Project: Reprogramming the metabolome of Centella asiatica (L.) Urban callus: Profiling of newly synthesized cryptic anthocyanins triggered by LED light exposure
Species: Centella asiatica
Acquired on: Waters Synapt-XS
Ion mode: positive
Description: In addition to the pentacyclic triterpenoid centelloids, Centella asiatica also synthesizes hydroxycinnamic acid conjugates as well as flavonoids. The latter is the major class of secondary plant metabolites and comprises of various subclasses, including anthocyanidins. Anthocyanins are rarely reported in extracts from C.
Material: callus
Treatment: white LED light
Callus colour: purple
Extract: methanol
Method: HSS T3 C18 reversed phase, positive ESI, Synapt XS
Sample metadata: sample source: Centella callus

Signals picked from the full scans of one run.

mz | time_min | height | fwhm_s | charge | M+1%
184.090 | 0.84 | 9.5e3 | 1 | 1 | 5
147.089 | 0.85 | 2.2e4 | 2 | 1 | 6
130.061 | 0.85 | 1.0e3 | 2 | - | -
185.050 | 0.85 | 5.8e3 | 2 | 1 | 6
222.048 | 0.85 | 7.4e2 | 2 | - | -
169.073 | 0.85 | 6.5e2 | 2 | - | -
223.008 | 0.85 | 6.1e2 | 2 | - | -
270.225 | 0.86 | 6.0e3 | 1 | 1 | 8
148.074 | 0.88 | 1.7e3 | 3 | - | -
189.151 | 0.88 | 3.6e3 | 2 | - | -
258.133 | 0.89 | 9.2e3 | 2 | 1 | 9
176.118 | 0.89 | 2.3e3 | 2 | 1 | 9
296.090 | 0.89 | 1.8e3 | 2 | 1 | 13
261.059 | 0.89 | 1.5e3 | 2 | - | -
159.090 | 0.89 | 1.4e3 | 2 | - | -
399.179 | 0.89 | 9.1e2 | 2 | 1 | 22
214.078 | 0.90 | 1.6e3 | 2 | 1 | 8
216.152 | 0.90 | 6.3e2 | 2 | - | -
198.115 | 0.90 | 3.4e3 | 3 | 1 | 9
235.042 | 0.90 | 7.0e2 | 1 | - | -
279.071 | 0.90 | 6.2e2 | 3 | - | -
175.134 | 0.90 | 3.7e3 | 5 | - | -
204.028 | 0.90 | 6.1e2 | 1 | - | -
166.067 | 0.91 | 1.7e3 | 2 | - | -
302.114 | 0.91 | 5.8e2 | 1 | - | -
241.091 | 0.92 | 1.2e3 | 2 | - | -
163.074 | 0.92 | 1.2e3 | 3 | - | -
325.141 | 0.92 | 4.0e4 | 2 | 1 | 11
289.117 | 0.92 | 9.1e3 | 2 | 1 | 14
342.168 | 0.92 | 4.9e3 | 2 | 1 | 14
271.104 | 0.92 | 4.7e3 | 2 | 1 | 13
180.102 | 0.92 | 4.1e3 | 3 | 1 | 7
247.102 | 0.92 | 2.6e3 | 2 | - | -
223.080 | 0.92 | 2.2e3 | 2 | - | -
363.100 | 0.92 | 2.1e3 | 1 | - | -
307.128 | 0.92 | 2.0e3 | 2 | 1 | 14
253.093 | 0.92 | 1.9e3 | 2 | 1 | 17
365.136 | 0.92 | 1.6e3 | 2 | 1 | 14
259.104 | 0.92 | 1.5e3 | 2 | 1 | 14
145.062 | 0.92 | 1.4e3 | 2 | - | -
229.090 | 0.92 | 1.2e3 | 2 | 1 | 16
504.233 | 0.92 | 8.1e2 | 2 | - | -
219.046 | 0.92 | 1.3e5 | 2 | 1 | 6
203.071 | 0.92 | 2.1e4 | 2 | 1 | 6
381.113 | 0.92 | 1.8e4 | 2 | 1 | 14
360.180 | 0.92 | 4.5e3 | 2 | 1 | 14
543.180 | 0.92 | 3.1e3 | 2 | 1 | 19
522.248 | 0.92 | 1.0e3 | 2 | 1 | 31
705.246 | 0.92 | 6.6e2 | 1 | 1 | 26
687.235 | 0.92 | 6.0e2 | 1 | - | -
270.127 | 0.93 | 1.9e3 | 1 | - | -
282.110 | 0.93 | 6.1e2 | 2 | 2 | 33
143.094 | 0.95 | 7.0e2 | 1 | - | -
260.077 | 0.95 | 1.4e4 | 1 | 1 | 8
244.102 | 0.95 | 8.1e2 | 2 | - | -
373.213 | 0.95 | 6.1e2 | 2 | 1 | 23
229.079 | 0.96 | 5.2e3 | 1 | 1 | 7
191.120 | 0.96 | 5.5e4 | 1 | 1 | 6
174.091 | 0.96 | 1.1e3 | 2 | - | -
235.114 | 0.98 | 6.6e2 | 2 | - | -
346.039 | 0.98 | 2.5e3 | 1 | 1 | 11
148.074 | 0.98 | 1.9e3 | 1 | - | -
276.143 | 0.98 | 1.7e3 | 1 | - | -
229.149 | 0.98 | 1.2e3 | 2 | - | -
340.154 | 0.98 | 1.0e3 | 2 | - | -
279.118 | 0.98 | 9.4e2 | 3 | 1 | 28
203.168 | 0.98 | 1.3e4 | 2 | 1 | 9
176.118 | 0.99 | 2.3e3 | 1 | - | -
652.287 | 0.99 | 1.4e3 | 1 | 1 | 26
276.072 | 0.99 | 8.5e2 | 1 | - | -
427.133 | 0.99 | 7.8e2 | 1 | - | -
307.071 | 0.99 | 7.8e2 | 1 | - | -
543.179 | 0.99 | 8.3e3 | 1 | 1 | 16
522.249 | 0.99 | 2.8e3 | 1 | 1 | 24
455.156 | 0.99 | 2.3e3 | 1 | - | -
688.184 | 0.99 | 6.8e2 | 1 | - | -
204.105 | 1.00 | 1.7e4 | 1 | 1 | 8
286.117 | 1.00 | 9.0e3 | 1 | 1 | 11
238.113 | 1.00 | 6.4e3 | 1 | 1 | 9
222.117 | 1.00 | 5.6e3 | 1 | 1 | 11
490.218 | 1.00 | 5.0e3 | 1 | 1 | 18
186.092 | 1.00 | 3.7e3 | 1 | 1 | 9
337.189 | 1.00 | 1.9e3 | 1 | - | -
220.102 | 1.00 | 8.7e2 | 1 | - | -
525.168 | 1.00 | 1.6e3 | 2 | 1 | 18
446.226 | 1.00 | 1.0e3 | 4 | - | -
271.105 | 1.00 | 8.7e2 | 3 | - | -
458.228 | 1.00 | 1.1e4 | 1 | 1 | 17
325.141 | 1.00 | 8.4e3 | 2 | 1 | 13
363.100 | 1.00 | 3.5e3 | 2 | 1 | 11
342.168 | 1.00 | 3.2e3 | 2 | 1 | 19
293.123 | 1.00 | 2.1e3 | 1 | - | -
289.116 | 1.00 | 1.7e3 | 2 | 1 | 18
217.101 | 1.00 | 1.7e3 | 1 | - | -
476.234 | 1.00 | 8.6e2 | 1 | - | -
649.275 | 1.00 | 6.6e2 | 2 | 1 | 28
504.236 | 1.01 | 1.2e3 | 2 | 1 | 30
219.117 | 1.01 | 9.8e2 | 2 | - | -
622.311 | 1.01 | 3.7e3 | 1 | 1 | 26
442.230 | 1.01 | 3.5e3 | 1 | - | -
258.167 | 1.01 | 9.3e2 | 2 | - | -
189.141 | 1.01 | 8.5e2 | 2 | - | -
209.122 | 1.01 | 8.4e2 | 2 | - | -
245.098 | 1.01 | 8.0e2 | 2 | - | -
277.126 | 1.01 | 7.6e2 | 2 | - | -
203.122 | 1.01 | 6.8e2 | 2 | - | -
460.244 | 1.02 | 8.5e4 | 2 | 1 | 16
146.106 | 1.02 | 1.3e3 | 2 | - | -
373.206 | 1.02 | 5.8e2 | 2 | - | -
430.227 | 1.02 | 5.8e2 | 1 | - | -
384.183 | 1.02 | 1.8e3 | 2 | 1 | 17
360.182 | 1.04 | 1.7e4 | 8 | 1 | 13
432.210 | 1.04 | 1.8e3 | 5 | - | -
305.054 | 1.04 | 1.3e3 | 2 | 1 | 12
284.122 | 1.04 | 8.3e2 | 2 | - | -
381.113 | 1.04 | 5.7e4 | 5 | 1 | 9
235.140 | 1.04 | 2.1e4 | 3 | 1 | 12
365.137 | 1.04 | 6.3e3 | 6 | 1 | 13
332.163 | 1.05 | 1.4e3 | 4 | - | -
194.135 | 1.05 | 1.2e3 | 3 | - | -
180.103 | 1.05 | 8.2e2 | 10 | - | -
147.089 | 1.05 | 7.8e2 | 10 | - | -
448.207 | 1.06 | 7.8e2 | 7 | 1 | 28
219.046 | 1.07 | 4.5e3 | 6 | 1 | 8
175.134 | 1.08 | 2.1e3 | 12 | 1 | 11
203.071 | 1.08 | 9.5e2 | 7 | - | -
252.075 | 1.08 | 6.1e2 | 3 | - | -
198.115 | 1.09 | 7.8e2 | 8 | - | -
233.134 | 1.12 | 2.8e3 | 5 | 1 | 12
308.118 | 1.13 | 4.0e3 | 5 | 1 | 12
279.118 | 1.13 | 1.0e3 | 17 | - | -
217.101 | 1.13 | 6.1e2 | 5 | - | -
461.240 | 1.24 | 6.6e2 | 2 | - | -
158.106 | 1.27 | 7.6e2 | 5 | - | -
210.079 | 1.31 | 8.4e2 | 4 | - | -
231.011 | 1.32 | 6.4e2 | 5 | - | -
461.247 | 1.32 | 1.0e3 | 7 | - | -
158.101 | 1.33 | 8.4e2 | 2 | - | -
245.098 | 1.39 | 1.1e3 | 2 | - | -
460.245 | 1.39 | 6.0e2 | 2 | - | -
284.123 | 1.40 | 9.6e2 | 2 | - | -
172.075 | 1.40 | 7.7e2 | 2 | - | -
348.099 | 1.40 | 6.9e2 | 1 | 1 | 16
252.075 | 1.40 | 6.5e2 | 2 | - | -
175.124 | 1.42 | 2.4e4 | 2 | 1 | 7
150.072 | 1.42 | 7.8e3 | 1 | 1 | 5
158.095 | 1.42 | 4.3e3 | 1 | 1 | 6
492.217 | 1.42 | 1.6e3 | 2 | 1 | 23
210.080 | 1.42 | 1.1e3 | 2 | - | -
231.119 | 1.42 | 6.5e2 | 2 | - | -
308.118 | 1.42 | 5.7e3 | 2 | 1 | 12
233.134 | 1.42 | 3.4e3 | 2 | 1 | 13
169.051 | 1.42 | 2.0e3 | 1 | - | -
365.134 | 1.45 | 8.0e2 | 5 | 1 | 20
150.068 | 1.47 | 6.7e2 | 2 | - | -
148.057 | 1.50 | 2.4e4 | 4 | 1 | 6
490.204 | 1.50 | 1.1e3 | 4 | - | -
365.138 | 1.61 | 7.1e2 | 12 | - | -
308.119 | 1.62 | 2.4e3 | 4 | - | -
233.134 | 1.66 | 1.6e3 | 6 | - | -
233.134 | 1.87 | 3.1e3 | 7 | 1 | 12
279.118 | 1.88 | 1.4e3 | 44 | 1 | 16
524.243 | 1.93 | 1.9e3 | 11 | - | -
182.098 | 1.94 | 3.4e4 | 9 | 1 | 9
165.070 | 1.94 | 3.4e3 | 10 | 1 | 12
390.211 | 1.96 | 5.9e2 | 7 | 1 | 20
158.107 | 2.04 | 9.5e2 | 6 | - | -
162.073 | 2.09 | 7.4e3 | 11 | 1 | 7
279.116 | 2.14 | 1.1e3 | 3 | - | -
235.139 | 2.62 | 8.3e3 | 5 | 1 | 13
332.162 | 2.64 | 6.4e2 | 4 | 1 | 16
340.226 | 2.71 | 3.7e3 | 5 | 1 | 17
259.116 | 2.84 | 9.0e2 | 5 | - | -
228.095 | 2.85 | 9.6e2 | 5 | - | -
332.151 | 2.86 | 8.3e2 | 8 | - | -
231.105 | 2.86 | 4.3e3 | 12 | 1 | 11
439.218 | 2.87 | 1.4e3 | 10 | - | -
209.120 | 2.87 | 8.0e2 | 8 | - | -
441.195 | 2.89 | 8.4e2 | 10 | - | -
247.080 | 2.89 | 6.6e2 | 7 | - | -
470.150 | 2.89 | 1.1e3 | 10 | - | -
226.149 | 2.90 | 4.1e3 | 10 | 1 | 13
263.091 | 2.98 | 6.3e2 | 5 | - | -
315.156 | 3.08 | 6.0e2 | 3 | 1 | 21
241.176 | 3.23 | 6.1e2 | 17 | - | -
279.118 | 3.23 | 1.3e3 | 20 | 1 | 18
201.104 | 3.25 | 6.3e2 | 3 | - | -
212.122 | 3.30 | 8.3e2 | 5 | - | -
226.175 | 3.33 | 1.7e3 | 3 | 1 | 19
261.042 | 3.34 | 7.9e2 | 3 | - | -
185.108 | 3.38 | 7.8e2 | 3 | - | -
184.077 | 3.46 | 6.4e2 | 3 | - | -
176.107 | 3.49 | 1.4e3 | 2 | - | -
268.128 | 3.49 | 2.3e3 | 3 | 1 | 17
185.109 | 3.49 | 1.8e3 | 2 | 1 | 10
196.114 | 3.49 | 7.9e2 | 2 | - | -
422.250 | 3.50 | 9.2e2 | 2 | 1 | 25
199.125 | 3.50 | 7.4e2 | 2 | - | -
226.176 | 3.50 | 2.7e4 | 2 | 1 | 10
212.122 | 3.50 | 3.0e3 | 2 | 1 | 12
